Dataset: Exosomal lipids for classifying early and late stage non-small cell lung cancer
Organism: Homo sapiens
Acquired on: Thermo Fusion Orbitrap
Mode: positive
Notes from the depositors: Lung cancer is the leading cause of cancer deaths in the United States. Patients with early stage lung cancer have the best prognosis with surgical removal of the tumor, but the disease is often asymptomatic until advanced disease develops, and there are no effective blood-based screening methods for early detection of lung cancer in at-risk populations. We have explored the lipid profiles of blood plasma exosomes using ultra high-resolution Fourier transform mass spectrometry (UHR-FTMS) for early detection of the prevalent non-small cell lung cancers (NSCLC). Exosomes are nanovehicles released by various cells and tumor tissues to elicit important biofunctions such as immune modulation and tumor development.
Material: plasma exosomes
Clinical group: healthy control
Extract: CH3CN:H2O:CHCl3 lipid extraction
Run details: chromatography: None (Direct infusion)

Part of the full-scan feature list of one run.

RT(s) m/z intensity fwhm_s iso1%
41 329.243 5.4e5 27 -
47 432.360 2.0e6 32 24
47 239.149 1.3e6 48 -
47 195.123 8.2e5 48 -
47 444.282 5.0e5 32 -
47 443.288 3.8e5 32 -
47 472.313 3.5e5 32 -
47 435.298 2.6e5 32 -
52 300.202 3.4e6 48 11
52 404.329 3.4e6 32 -
52 336.326 1.8e6 32 23
52 406.326 1.1e6 32 -
52 426.311 6.8e5 32 -
52 390.313 6.6e5 32 -
52 368.352 5.1e5 32 -
52 454.342 4.6e5 32 -
52 415.317 2.9e5 32 -
52 396.384 2.5e5 32 -
52 372.303 2.5e5 32 -
52 369.227 6.2e4 32 -
52 280.097 5.0e4 86 -
63 681.420 1.0e5 43 -
63 899.789 7.4e4 81 -
63 489.951 6.9e4 70 -
63 402.285 5.0e4 27 -
63 739.650 4.3e4 75 -
68 367.196 6.9e4 38 -
68 391.230 6.4e4 70 -
68 564.499 5.7e4 75 -
68 279.144 5.4e4 32 -
68 393.300 4.4e4 75 -
74 812.616 2.2e5 86 -
74 473.399 7.9e4 86 -
74 648.380 7.8e4 81 -
74 693.120 7.6e4 75 -
74 415.212 6.1e4 70 -
74 768.590 5.6e4 70 -
74 359.204 5.3e4 65 -
74 568.625 4.9e4 65 -
74 851.731 4.8e4 70 -
